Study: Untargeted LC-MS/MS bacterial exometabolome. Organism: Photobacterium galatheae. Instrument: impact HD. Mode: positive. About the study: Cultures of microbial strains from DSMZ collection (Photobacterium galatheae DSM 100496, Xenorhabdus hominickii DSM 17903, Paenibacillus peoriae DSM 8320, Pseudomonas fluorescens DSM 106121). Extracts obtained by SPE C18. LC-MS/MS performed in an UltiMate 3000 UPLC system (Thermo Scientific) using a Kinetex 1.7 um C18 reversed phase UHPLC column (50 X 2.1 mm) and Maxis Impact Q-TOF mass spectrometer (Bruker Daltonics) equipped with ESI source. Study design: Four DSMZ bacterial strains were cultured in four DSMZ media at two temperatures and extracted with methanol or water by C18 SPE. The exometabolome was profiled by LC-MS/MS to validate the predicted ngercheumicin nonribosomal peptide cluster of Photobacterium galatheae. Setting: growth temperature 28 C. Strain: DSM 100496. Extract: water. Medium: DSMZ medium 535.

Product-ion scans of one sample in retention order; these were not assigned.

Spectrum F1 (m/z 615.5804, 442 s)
HIGH, >25% at m/z 615.5781.
MID, 5-25% at m/z 184.8585, 613.5167, 104.9477, 613.5552, 186.9660.
LOW, <5% at m/z 242.8241, 109.0585, 346.7760, 175.0038, 477.2047, 224.8562, 557.5033, 237.0960, 237.1217, 337.0983, 613.3392, 200.8362, 179.0355.

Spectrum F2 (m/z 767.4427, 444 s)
HIGH, >25% at m/z 685.4385, 686.4437.
MID, 5-25% at m/z 519.2639, 765.4257, 687.4426, 102.0834, 701.4390, 184.8597, 520.2596, 764.4238.
LOW, <5% at m/z 194.9782.

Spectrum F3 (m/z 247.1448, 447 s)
HIGH, >25% at m/z 124.0472.
MID, 5-25% at m/z 148.0536, 165.0787, 184.8581, 104.9490, 80.8985, 125.0476.
LOW, <5% at m/z 83.0119, 82.8937.

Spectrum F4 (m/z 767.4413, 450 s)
HIGH, >25% at m/z 685.4401, 686.4431.
MID, 5-25% at m/z 519.2566, 102.0842, 687.4400, 194.9753, 765.4267, 764.4315.
LOW, <5% at m/z 520.2603, 176.0319, 132.9497, 184.8615, 183.0338, 765.5261, 684.2684, 268.9784, 175.0041, 277.1238, 589.4739, 688.4450.

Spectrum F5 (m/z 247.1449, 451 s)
HIGH, >25% at m/z 124.0472, 148.0529.
MID, 5-25% at m/z 80.8987, 107.0162, 184.8605, 82.8968, 149.0546, 125.0485.

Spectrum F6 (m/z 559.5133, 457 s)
HIGH, >25% at m/z 559.5126.
MID, 5-25% at m/z 557.4810, 184.8594, 176.0341.
LOW, <5% at m/z 519.2471, 175.0052, 172.9498, 181.0508, 486.4301, 104.9505, 377.2156, 255.0961, 123.0018, 197.0533, 186.9630, 235.1076, 293.1161, 249.1183, 242.8307, 557.3826, 499.3847, 316.9097.

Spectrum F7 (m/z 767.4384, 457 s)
HIGH, >25% at m/z 685.4341, 686.4391.
MID, 5-25% at m/z 589.4788, 765.5103, 687.4415, 102.0833, 590.4811.
LOW, <5% at m/z 519.2636, 765.4439, 268.9774, 520.2580, 591.4764, 307.1341, 765.5831, 764.4259.

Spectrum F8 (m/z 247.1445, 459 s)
HIGH, >25% at m/z 124.0467, 148.0519.
MID, 5-25% at m/z 184.8578, 104.9491, 107.0188, 164.9855, 165.0815, 80.8983.

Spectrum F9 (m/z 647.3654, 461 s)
HIGH, >25% at m/z 647.3645.
MID, 5-25% at m/z 587.5444, 337.0920.
LOW, <5% at m/z 162.0192, 567.4653, 104.9469, 644.4759, 585.4917, 123.0013, 329.1414, 175.0048, 645.5472, 80.8992, 176.0325, 193.0516, 645.3572, 331.1642, 588.5437, 160.9917, 315.1752, 321.1576, 357.1330.

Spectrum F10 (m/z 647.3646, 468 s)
HIGH, >25% at m/z 647.3644.
MID, 5-25% at m/z 608.4222.
LOW, <5% at m/z 587.5342, 645.5515, 337.0927, 609.4188, 177.0562, 329.1452, 104.9499, 123.0051, 176.0385, 175.0050, 588.5563, 166.9784, 610.4296, 417.2890, 586.5366.

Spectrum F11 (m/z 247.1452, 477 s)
HIGH, >25% at m/z 124.0485.
MID, 5-25% at m/z 148.0527, 104.9481, 80.8996, 125.0527.

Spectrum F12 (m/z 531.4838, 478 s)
HIGH, >25% at m/z 531.4830.
MID, 5-25% at m/z 104.9498, 186.9649, 529.4103, 365.1313, 176.0368, 132.9516, 184.8606, 175.0011.
LOW, <5% at m/z 458.3975, 305.1922, 529.2581, 137.0614, 162.0157, 365.1785, 99.0011, 211.0663, 255.0428, 459.3014, 529.3032, 312.1064.

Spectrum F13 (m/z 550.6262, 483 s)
HIGH, >25% at m/z 550.6267.
LOW, <5% at m/z 298.3300, 104.9485, 176.0334, 547.3489, 277.1248, 175.0045, 123.0049, 184.8562, 295.1460, 385.1696, 489.4167, 365.1431, 160.9853, 489.3232, 281.1195, 71.0337, 197.0492, 309.1459, 146.9670, 548.6133, 235.1084.

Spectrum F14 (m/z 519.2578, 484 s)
HIGH, >25% at m/z 519.2585.
MID, 5-25% at m/z 104.9482.
LOW, <5% at m/z 517.4662, 517.3712, 175.0050, 517.3439, 255.1033, 209.0512, 176.0379, 517.2899, 517.4202, 251.1033, 273.1541, 273.0881, 184.8588, 186.9648, 247.0690, 137.0187, 444.3777, 160.9843, 235.1021, 353.1491.

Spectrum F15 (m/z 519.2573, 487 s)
HIGH, >25% at m/z 519.2585.
LOW, <5% at m/z 517.2955, 123.0773, 517.3784, 184.8601, 104.9494, 175.0026, 205.0196, 181.0525, 321.1498, 160.9828, 186.9676, 163.0383, 517.4595, 323.1316, 517.2557, 120.9487, 223.0721, 444.3727, 182.0664, 156.9618, 162.0156.

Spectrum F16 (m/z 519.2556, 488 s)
HIGH, >25% at m/z 519.2570.
MID, 5-25% at m/z 517.3692.
LOW, <5% at m/z 186.9669, 123.0018, 104.9488, 517.4645, 184.8593, 446.3890, 235.0736, 447.3260, 175.0040, 444.3837, 187.9703, 437.1962, 162.0177, 517.3035, 273.0865, 179.0766, 323.1371, 231.0721, 195.0701, 249.0937.

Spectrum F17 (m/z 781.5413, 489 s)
HIGH, >25% at m/z 781.5399.
MID, 5-25% at m/z 779.5255, 234.0231, 779.4217.
LOW, <5% at m/z 104.9481, 116.1017, 124.0434, 197.0469, 118.0804, 175.1037, 547.4582, 198.0556, 699.4988, 615.5835, 217.0576, 353.1702.

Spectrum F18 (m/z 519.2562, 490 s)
HIGH, >25% at m/z 519.2569.
LOW, <5% at m/z 517.3638, 104.9482, 176.0362, 123.0764, 122.9998, 517.2728, 203.0375, 197.0491, 517.3046, 175.0042, 446.3866, 186.9612, 179.0738, 307.0936, 517.4747, 357.1303, 172.9560, 217.0139, 263.1414, 475.3090, 255.1062.

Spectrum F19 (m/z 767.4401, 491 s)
HIGH, >25% at m/z 685.4355, 686.4400, 765.5480.
MID, 5-25% at m/z 102.0838, 687.4404, 764.5284, 519.2595.
LOW, <5% at m/z 765.4709, 269.1149.

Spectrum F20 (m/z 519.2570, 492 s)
HIGH, >25% at m/z 519.2566.
LOW, <5% at m/z 104.9479, 123.0016, 517.3710, 176.0328, 517.4634, 175.0049, 160.9851, 351.1657, 277.1269, 444.3748, 355.1258, 323.1401, 254.9562, 435.2034, 184.9905, 209.9180, 517.2296, 186.9650, 217.0567, 159.0114, 207.0694.

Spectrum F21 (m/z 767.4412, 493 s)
HIGH, >25% at m/z 685.4351, 686.4421, 765.5440.
MID, 5-25% at m/z 687.4424, 102.0833.

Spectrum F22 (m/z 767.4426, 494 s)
HIGH, >25% at m/z 685.4368, 686.4406.
MID, 5-25% at m/z 765.5458, 687.4448, 102.0839.

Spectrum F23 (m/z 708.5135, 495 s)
HIGH, >25% at m/z 607.3900, 551.3250, 663.4533, 495.2607, 608.3915, 664.4567, 552.3275.
MID, 5-25% at m/z 496.2636, 439.1960, 665.4601, 625.4357, 609.4019, 553.3285.
LOW, <5% at m/z 708.5139, 705.5240, 104.9476, 626.4379, 440.1925, 669.4032, 706.4674.

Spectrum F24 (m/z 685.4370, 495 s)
HIGH, >25% at m/z 685.4373.

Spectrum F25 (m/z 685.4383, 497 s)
HIGH, >25% at m/z 685.4381.

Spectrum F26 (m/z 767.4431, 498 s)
HIGH, >25% at m/z 685.4377, 686.4409.
MID, 5-25% at m/z 687.4446, 765.5455, 102.0837.

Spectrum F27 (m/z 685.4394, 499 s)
HIGH, >25% at m/z 685.4393.

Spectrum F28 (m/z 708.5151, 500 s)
HIGH, >25% at m/z 551.3270, 607.3948, 663.4561, 495.2619, 608.3969, 552.3293, 664.4606, 496.2672.
MID, 5-25% at m/z 609.3989, 439.1951, 665.4587, 553.3421.
LOW, <5% at m/z 497.2645, 440.1992.

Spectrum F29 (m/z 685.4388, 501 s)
HIGH, >25% at m/z 685.4386.

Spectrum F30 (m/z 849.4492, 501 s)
HIGH, >25% at m/z 685.4387, 686.4431.
MID, 5-25% at m/z 687.4429.
LOW, <5% at m/z 186.9662, 104.9481.
